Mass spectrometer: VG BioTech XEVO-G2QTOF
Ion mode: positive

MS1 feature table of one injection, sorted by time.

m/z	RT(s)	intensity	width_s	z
488.797	49	9.3e2	1	-
210.882	49	6.6e2	1	-
442.798	49	5.8e2	2	-
1230.427	49	3.5e2	0	1
1173.446	49	7.2e2	1	-
1217.434	49	6.9e2	1	-
1050.515	49	5.5e2	1	-
1301.374	49	5.2e2	0	1
1134.445	49	4.9e2	1	1
1384.377	49	4.8e2	1	-
1004.505	49	4.3e2	1	-
1384.334	49	9.7e2	1	1
1214.425	49	8.2e2	2	-
462.777	49	8.1e2	1	-
1299.382	49	6.6e2	2	-
798.613	49	6.2e2	2	-
1007.518	49	5.5e2	1	-
1469.295	49	5.4e2	1	-
1088.483	49	5.3e2	1	-
1341.354	49	4.9e2	1	-
1089.484	49	1.0e3	2	1
922.557	49	9.2e2	1	-
1174.433	49	7.3e2	1	1
1342.363	49	6.9e2	2	1
1257.400	49	6.3e2	1	1
1130.471	49	1.0e3	1	1
965.540	49	9.3e2	1	1
1468.318	49	8.7e2	1	-
921.542	49	5.5e2	1	-
714.657	49	5.2e2	2	-
630.695	49	4.9e2	2	-
1382.349	49	4.8e2	1	1
1466.308	49	4.2e2	1	1
1216.383	49	4.1e2	1	-
1300.373	49	9.5e2	2	1
1298.377	49	6.4e2	1	-
274.874	49	5.6e2	2	-
1299.401	49	5.2e2	1	-
1089.502	49	5.1e2	1	-
1341.380	49	4.5e2	1	-
1172.458	49	3.7e2	1	-
1470.276	49	3.5e2	1	-
964.569	50	1.0e3	1	-
1006.502	50	8.7e2	1	1
1215.421	50	7.9e2	2	-
1218.425	50	6.4e2	2	-
526.753	50	6.4e2	1	-
1046.533	50	5.2e2	1	-
920.561	50	4.5e2	2	-
1090.452	50	3.8e2	1	-
1131.428	50	3.8e2	1	-
878.614	50	3.5e2	1	-
1047.487	50	7.3e2	1	-
1130.443	50	5.5e2	1	-
966.553	50	5.5e2	1	-
1175.460	50	5.1e2	1	-
517.811	50	4.0e2	1	-
416.968	50	3.6e2	1	-
1134.472	50	7.1e2	1	-
882.580	50	5.8e2	1	-
1173.419	50	3.8e2	1	-
1470.328	50	3.8e2	1	-
212.845	50	5.9e2	0	-
603.770	50	8.5e2	1	-
210.881	50	5.9e2	1	-
519.797	50	4.3e2	1	-
251.037	50	6.2e2	1	-
213.083	50	4.5e2	1	-
351.886	50	6.5e2	1	-
433.843	50	6.2e2	1	-
642.799	50	5.2e2	1	-
583.758	50	4.6e2	1	-
249.910	50	3.8e2	1	-
267.922	50	3.6e2	1	-
216.046	50	3.5e2	1	-
249.924	51	8.5e2	1	-
306.954	51	7.5e2	0	-
585.777	51	6.1e2	1	-
534.699	51	6.1e2	1	-
448.747	51	4.2e2	1	-
532.697	51	4.0e2	1	-
151.951	51	3.7e2	1	-
280.818	51	1.0e3	1	-
282.817	51	5.7e2	1	-
392.918	51	4.2e2	1	-
167.966	51	3.5e2	1	-
114.893	51	4.4e2	1	-
212.082	51	4.3e2	0	-
177.098	51	7.3e2	1	-
106.087	51	6.7e2	2	-
216.051	51	3.8e2	1	-
215.047	51	3.6e2	2	-
112.896	51	8.8e2	1	-
383.849	51	5.2e2	1	-
323.840	51	4.1e2	1	-
222.034	51	4.1e2	1	-
360.105	51	8.5e2	1	-
223.972	51	1.0e3	2	-
296.077	51	5.0e2	1	-
171.017	51	4.1e2	1	-
106.050	51	9.8e2	1	-
348.775	51	8.7e2	1	-
222.029	51	7.5e2	1	-
133.060	51	7.5e2	1	-
167.022	51	6.7e2	1	-
171.019	51	5.8e2	1	-
397.866	51	4.4e2	1	-
141.055	51	4.3e2	1	-
382.092	51	4.2e2	1	-
187.028	51	3.8e2	1	-
286.147	52	6.1e2	1	-
176.892	52	4.0e2	2	-
124.080	52	3.6e2	1	-
116.034	52	8.5e2	1	-
342.105	52	6.5e2	2	1
382.077	52	6.1e2	1	-
336.950	52	5.6e2	2	-
88.039	52	5.1e2	1	-
143.093	52	4.7e2	0	-
306.168	52	3.9e2	1	-
373.036	52	6.7e2	1	-
310.830	52	4.2e2	2	-
174.884	52	5.2e2	1	-
309.059	52	3.8e2	1	-
298.994	52	8.5e2	2	-
109.028	52	7.8e2	2	-
286.141	52	7.5e2	1	-
124.072	52	3.6e2	2	-
335.076	52	8.5e2	1	-
124.076	52	7.4e2	1	-
176.888	52	3.6e2	1	-
336.945	52	4.7e2	1	-
399.141	52	9.8e2	1	-
181.071	52	6.8e2	2	-
235.022	52	5.2e2	2	-
373.029	53	6.4e2	1	1
118.088	53	5.0e2	1	-
109.031	53	7.5e2	1	-
394.980	53	5.4e2	1	-
279.050	53	5.2e2	1	-
81.034	53	5.0e2	1	-
357.026	53	7.6e2	2	-
159.076	53	7.7e2	1	-
373.036	53	4.2e2	2	-
134.081	53	6.0e2	3	-
394.986	53	4.5e2	1	-
455.122	54	7.8e2	1	-
85.027	54	4.1e2	2	-
270.102	54	4.1e2	3	-
322.965	54	5.4e2	1	-
261.040	54	4.9e2	1	-
174.885	55	6.1e2	1	-
285.022	55	4.9e2	1	-
353.079	55	4.1e2	1	-
293.066	55	4.4e2	2	-
302.028	55	3.9e2	2	-
323.073	55	3.5e2	1	-
120.080	55	6.1e2	3	-
231.023	56	8.6e2	1	-
293.062	56	4.1e2	1	-
120.065	56	3.7e2	2	-
276.000	56	4.9e2	1	-
175.060	56	5.4e2	1	-
304.151	56	4.4e2	1	-
426.040	56	4.2e2	1	-
134.081	56	4.0e2	1	-
476.155	56	6.6e2	0	-
335.978	56	4.9e2	1	-
173.125	56	5.7e2	1	-
739.165	56	5.6e2	1	-
83.049	56	4.9e2	3	-
106.049	56	3.9e2	2	-
231.026	56	1.0e3	2	-
149.064	56	5.7e2	1	-
448.162	56	4.3e2	2	-
115.039	56	1.0e3	3	-
490.186	56	1.0e3	1	-
335.078	56	9.6e2	1	-
558.092	56	5.8e2	2	-
448.170	56	5.0e2	2	-
482.115	56	3.4e2	1	-
441.100	57	9.8e2	1	-
783.212	57	8.3e2	1	-
836.122	57	7.1e2	3	-
289.094	57	6.5e2	1	-
174.040	57	5.8e2	1	-
426.047	57	4.9e2	1	-
414.043	57	4.7e2	1	-
429.932	57	4.6e2	1	-
723.192	57	4.4e2	1	-
496.019	57	4.3e2	2	-
229.156	57	4.0e2	1	-
176.114	57	3.5e2	1	-
157.013	57	9.7e2	6	-
186.111	57	9.2e2	1	-
476.162	57	7.7e2	1	-
124.039	57	6.8e2	3	-
576.109	57	5.8e2	1	-
433.019	57	5.1e2	2	-
482.102	57	4.9e2	2	-
113.024	57	4.1e2	3	-
194.074	57	8.5e2	3	-
712.205	57	7.9e2	1	2
204.087	57	7.2e2	2	-
121.028	57	6.3e2	1	-
70.065	57	5.6e2	3	-
190.105	57	5.5e2	1	-
276.119	57	4.1e2	2	-
146.117	57	4.1e2	2	-
131.032	57	4.1e2	2	-
838.121	57	3.7e2	2	-
171.028	57	3.6e2	3	-
106.051	57	3.6e2	3	-
228.051	57	8.1e2	2	-
190.108	57	7.2e2	3	-
337.088	57	6.5e2	2	-
256.075	57	3.9e2	1	-
112.076	57	6.8e2	1	-
109.028	57	6.4e2	2	-
231.097	57	5.6e2	1	-
525.168	57	3.8e2	2	2
490.167	57	8.8e2	1	-
143.034	57	8.8e2	3	-
541.638	57	6.5e2	1	-
410.010	57	5.4e2	0	-
101.059	57	4.6e2	1	-
219.103	57	4.2e2	1	-
256.082	57	4.2e2	2	-
289.058	57	3.7e2	2	-
326.118	57	3.6e2	1	-
838.151	57	3.5e2	1	-
295.055	57	3.7e2	1	-
185.131	57	7.9e2	1	1
460.201	57	6.5e2	0	-
576.095	57	6.1e2	2	-
289.055	57	5.0e2	1	-
332.139	57	4.8e2	2	-
348.068	57	4.1e2	1	-
591.990	57	4.1e2	2	-
70.067	57	3.7e2	1	-
99.044	58	7.3e2	2	-
738.152	58	7.1e2	1	-
307.083	58	5.8e2	1	-
410.016	58	4.9e2	2	-
158.118	58	6.2e2	3	-
838.138	58	5.8e2	2	-
294.003	58	4.9e2	1	-
101.023	58	4.0e2	2	-
176.111	58	3.5e2	1	-
128.070	58	8.0e2	3	-
219.098	58	4.8e2	1	-
215.140	58	4.6e2	2	-
265.016	58	4.6e2	1	-
150.077	58	4.2e2	2	-
307.095	58	3.9e2	2	-
837.109	58	6.2e2	1	-
664.117	58	6.2e2	2	1
414.049	58	4.4e2	2	-
306.003	58	7.0e2	2	1
337.098	58	3.8e2	1	-
332.134	58	5.3e2	1	-
265.013	58	4.1e2	1	-
205.121	58	4.0e2	1	-
783.207	58	3.7e2	1	-
162.022	58	1.0e3	3	-
336.016	58	7.0e2	2	-
348.072	58	5.2e2	0	-
354.107	58	3.6e2	1	-
231.026	58	6.4e2	1	-
324.015	58	6.0e2	2	-
109.029	58	4.4e2	2	-
194.073	58	3.5e2	1	-
380.010	58	3.5e2	1	-
130.086	59	6.5e2	2	-
246.063	59	5.4e2	1	-
476.159	59	3.6e2	1	-
322.971	59	6.5e2	1	1
133.145	59	3.6e2	0	-
460.202	59	1.0e3	2	-
187.108	59	5.9e2	1	-
307.085	59	5.3e2	1	-
531.062	59	3.6e2	1	-
368.001	59	3.5e2	1	-
124.041	59	3.6e2	1	-
321.956	59	5.4e2	1	-
173.132	59	3.8e2	1	-
230.990	59	7.9e2	1	-
517.005	59	3.5e2	2	-
138.055	59	6.9e2	3	-
286.921	60	4.5e2	1	-
664.110	60	4.4e2	1	-
336.010	60	4.3e2	1	-
322.967	60	9.1e2	2	-
346.048	60	6.3e2	1	-
381.012	60	6.0e2	1	-
186.114	60	5.9e2	1	-
175.023	60	5.7e2	1	-
147.065	60	7.9e2	1	-
307.079	60	4.4e2	1	-
72.081	60	9.5e2	4	-
346.044	60	4.1e2	1	-
396.039	60	5.6e2	1	-
306.004	61	3.8e2	5	-
89.021	61	3.6e2	1	-
198.151	61	7.2e2	2	-
230.986	61	6.5e2	1	-
405.001	61	4.2e2	1	-
205.951	61	7.4e2	3	-
277.934	61	5.3e2	1	-
187.105	61	4.2e2	1	-
143.131	61	3.9e2	1	-
495.010	62	7.5e2	1	-
321.965	62	8.8e2	1	-
405.009	62	9.0e2	3	-
286.923	62	6.3e2	1	-
229.976	62	4.3e2	6	-
157.051	62	4.2e2	1	-
101.024	62	3.7e2	1	-
172.060	62	3.7e2	2	-
190.110	62	3.5e2	3	-
175.109	63	4.5e2	1	-
261.043	63	3.4e2	1	-
144.102	63	3.8e2	2	-
177.041	63	4.2e2	3	-
275.991	63	3.5e2	2	-
172.064	63	3.7e2	3	-
141.955	65	4.6e2	2	-
113.963	65	4.4e2	7	-
131.034	65	4.3e2	5	-
231.972	65	3.5e2	2	-
405.014	65	5.6e2	2	-
159.944	65	3.9e2	4	-
172.976	65	3.7e2	2	-
230.991	65	7.0e2	3	-
229.973	65	3.5e2	1	-
277.937	65	9.2e2	3	-
115.039	65	4.8e2	5	-
141.958	65	8.2e2	7	-
335.974	65	6.1e2	1	-
89.023	65	5.1e2	8	-
309.099	65	5.3e2	1	-
143.036	66	3.9e2	1	-
379.966	66	4.4e2	1	-
229.976	66	4.1e2	2	-
231.969	66	4.8e2	3	-
177.956	66	4.0e2	4	-
309.094	66	6.4e2	2	-
393.980	66	3.6e2	1	-
277.933	66	6.7e2	1	-
150.058	67	5.0e2	3	-
132.137	67	3.4e2	2	-
229.972	67	4.6e2	1	-
380.984	67	3.8e2	1	-
333.963	67	3.5e2	1	-
111.010	67	5.6e2	2	-
115.039	68	5.0e2	1	-
95.013	68	4.1e2	1	-
131.031	68	3.7e2	1	-
101.024	68	3.6e2	1	-
380.975	68	8.0e2	2	-
128.952	68	3.9e2	3	-
438.972	69	4.4e2	1	-
379.971	69	8.8e2	3	-
172.097	69	6.8e2	3	-
201.957	69	6.6e2	1	-
277.036	69	3.9e2	1	-
115.039	69	4.3e2	2	-
130.966	69	3.7e2	4	-
277.969	69	8.1e2	1	-
277.938	69	5.0e2	1	-
189.037	69	4.6e2	1	-
309.091	69	5.5e2	1	-
310.089	69	4.0e2	1	-
179.048	69	5.9e2	4	-
202.954	69	4.1e2	3	-
141.018	69	8.6e2	3	-
179.050	69	4.5e2	2	-
141.958	69	8.8e2	2	-
172.060	69	3.5e2	1	-
131.034	70	5.2e2	3	-
128.949	70	4.5e2	3	-
202.951	70	5.5e2	2	-
95.013	70	4.9e2	2	-
158.961	70	5.7e2	3	-
344.920	70	4.0e2	1	-
177.039	70	1.0e3	2	-
394.990	71	5.1e2	0	1
391.983	71	4.4e2	1	1
177.040	71	9.2e2	1	-
95.011	71	4.7e2	1	-
335.938	71	8.3e2	1	-
158.018	71	3.4e2	2	-
130.968	71	3.6e2	1	-
394.997	72	4.7e2	2	-
142.122	72	8.3e2	3	-
391.977	72	4.3e2	1	-
172.096	72	4.5e2	3	-
130.021	72	7.5e2	2	-
72.081	72	7.1e2	3	-
394.986	72	8.6e2	1	-
